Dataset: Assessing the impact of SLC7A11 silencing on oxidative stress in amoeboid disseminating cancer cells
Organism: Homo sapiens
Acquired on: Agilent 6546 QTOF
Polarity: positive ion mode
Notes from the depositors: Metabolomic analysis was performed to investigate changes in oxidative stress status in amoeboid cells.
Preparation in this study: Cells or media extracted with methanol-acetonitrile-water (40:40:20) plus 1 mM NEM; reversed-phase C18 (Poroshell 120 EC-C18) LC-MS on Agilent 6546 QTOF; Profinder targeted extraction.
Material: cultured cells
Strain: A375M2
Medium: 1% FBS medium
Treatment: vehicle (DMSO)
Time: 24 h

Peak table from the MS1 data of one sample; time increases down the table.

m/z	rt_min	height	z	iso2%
935.449	18.08	6.5e3	1	-
415.299	18.08	5.7e3	-	-
540.242	18.08	5.5e3	1	-
367.127	18.08	5.4e3	-	-
520.247	18.10	1.0e4	1	-
548.270	18.11	3.2e4	1	8
526.288	18.11	2.7e4	1	-
494.320	18.11	1.2e4	1	-
385.270	18.11	7.7e3	-	-
448.250	18.11	6.4e3	1	-
432.239	18.11	5.7e3	-	-
516.302	18.13	1.3e4	1	-
451.169	18.13	1.2e4	-	-
312.360	18.13	1.1e4	1	-
570.252	18.13	1.1e4	1	-
303.154	18.15	7.6e3	-	-
365.111	18.18	9.7e3	-	-
283.260	18.20	1.4e4	1	-
773.396	18.20	7.8e3	-	-
879.513	18.20	7.3e3	1	27
774.400	18.20	6.2e3	1	-
601.248	18.21	2.3e4	1	-
240.277	18.21	1.7e4	-	-
427.386	18.21	7.0e3	-	-
340.354	18.23	7.2e3	-	-
614.238	18.23	6.9e3	-	-
407.178	18.23	6.2e3	-	-
546.252	18.25	2.5e4	1	-
361.271	18.25	1.7e4	1	-
337.102	18.25	1.4e4	1	-
400.338	18.25	1.2e4	-	-
523.210	18.25	7.7e3	1	-
853.511	18.25	7.3e3	1	-
119.085	18.25	6.8e3	-	-
251.235	18.25	5.8e3	-	-
147.079	18.26	2.7e4	-	-
729.383	18.26	2.6e4	1	16
167.069	18.26	2.4e4	-	-
282.277	18.26	1.9e4	1	-
431.237	18.26	1.6e4	-	-
337.159	18.26	1.1e4	1	-
422.258	18.26	5.7e3	-	-
323.156	18.28	2.2e4	1	-
339.175	18.28	1.8e4	-	-
121.027	18.28	1.7e4	1	-
839.281	18.28	8.6e3	1	-
189.014	18.28	6.4e3	-	-
452.310	18.28	5.7e3	-	-
459.131	18.28	5.6e3	-	-
339.150	18.28	5.6e3	-	-
590.316	18.30	1.2e4	1	-
568.335	18.30	9.7e3	-	-
599.234	18.31	8.5e3	1	-
408.289	18.31	7.7e3	-	-
474.292	18.31	5.7e3	-	-
357.181	18.33	6.3e3	-	-
277.177	18.33	5.5e3	-	-
407.165	18.35	1.4e4	1	-
416.272	18.35	1.3e4	-	-
221.115	18.35	5.9e3	-	-
312.360	18.36	3.5e4	1	-
548.270	18.36	1.4e4	-	-
526.288	18.36	1.2e4	-	-
381.142	18.36	7.7e3	-	-
570.252	18.36	7.6e3	-	-
482.253	18.36	7.6e3	-	-
340.178	18.36	6.0e3	-	-
533.361	18.36	5.6e3	-	-
279.156	18.38	2.3e4	-	-
806.547	18.38	2.3e4	-	-
555.377	18.38	1.4e4	-	-
502.323	18.38	1.1e4	-	-
372.362	18.40	1.2e4	-	-
365.190	18.40	7.1e3	-	-
315.154	18.40	6.9e3	-	-
309.276	18.40	6.6e3	-	-
167.032	18.41	2.1e4	-	-
434.336	18.41	1.2e4	1	84
389.169	18.41	6.7e3	1	-
411.355	18.43	3.5e4	1	-
423.195	18.43	2.9e4	1	10
433.336	18.43	8.9e3	-	-
456.317	18.43	7.1e3	-	-
426.354	18.43	6.5e3	-	-
280.160	18.43	5.9e3	-	-
421.194	18.43	5.7e3	-	-
481.250	18.45	2.0e4	-	-
372.344	18.45	1.7e4	1	-
302.142	18.45	1.1e4	1	-
226.949	18.45	9.5e3	-	-
508.372	18.45	7.9e3	1	-
566.317	18.46	2.3e4	1	-
544.335	18.46	1.9e4	1	-
771.453	18.46	1.3e4	1	28
653.356	18.46	9.9e3	1	-
539.241	18.46	7.1e3	-	-
381.178	18.48	2.6e4	1	11
530.354	18.48	8.9e3	1	-
397.151	18.48	6.1e3	-	-
480.341	18.50	1.0e4	1	27
